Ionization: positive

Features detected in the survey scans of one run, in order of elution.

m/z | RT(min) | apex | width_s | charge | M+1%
544.455 | 16.68 | 9.8e1 | 16 | - | -
502.412 | 16.68 | 8.3e1 | 16 | - | -
354.288 | 16.68 | 6.8e1 | 5 | - | -
661.622 | 16.68 | 6.0e1 | 5 | - | -
382.318 | 16.68 | 4.8e1 | 5 | - | -
444.337 | 16.68 | 4.5e1 | 4 | - | -
835.652 | 16.68 | 4.3e1 | 7 | - | -
398.360 | 16.68 | 4.2e1 | 5 | - | -
541.547 | 16.68 | 4.0e1 | 2 | - | -
679.436 | 16.68 | 3.8e1 | 4 | - | -
556.572 | 16.68 | 3.6e1 | 5 | - | -
481.426 | 16.68 | 1.4e2 | 7 | - | -
450.392 | 16.68 | 1.4e2 | 21 | - | -
486.389 | 16.68 | 1.0e2 | 6 | - | -
560.497 | 16.68 | 1.0e2 | 4 | - | -
492.432 | 16.68 | 1.0e2 | 11 | - | -
638.644 | 16.68 | 8.2e1 | 6 | - | -
446.329 | 16.68 | 6.9e1 | 4 | - | -
690.676 | 16.68 | 6.8e1 | 6 | - | -
405.317 | 16.68 | 6.0e1 | 8 | - | -
409.349 | 16.68 | 5.7e1 | 4 | - | -
420.349 | 16.68 | 5.7e1 | 11 | - | -
876.679 | 16.68 | 3.6e1 | 4 | - | -
542.562 | 16.68 | 3.4e1 | 7 | - | -
594.581 | 16.69 | 1.5e2 | 5 | 1 | 55
523.481 | 16.69 | 1.3e2 | 5 | - | -
584.482 | 16.69 | 1.1e2 | 20 | - | -
650.644 | 16.69 | 1.0e2 | 13 | - | -
397.332 | 16.69 | 9.1e1 | 12 | - | -
707.508 | 16.69 | 7.1e1 | 4 | - | -
402.290 | 16.69 | 5.8e1 | 11 | - | -
702.682 | 16.69 | 4.7e1 | 8 | - | -
167.032 | 16.70 | 1.5e2 | 4 | - | -
618.576 | 16.70 | 1.4e2 | 7 | - | -
560.482 | 16.70 | 1.4e2 | 9 | - | -
568.574 | 16.70 | 1.0e2 | 7 | - | -
476.394 | 16.70 | 9.3e1 | 7 | - | -
419.344 | 16.70 | 9.2e1 | 5 | - | -
261.143 | 16.70 | 8.6e1 | 4 | - | -
661.495 | 16.70 | 8.1e1 | 6 | - | -
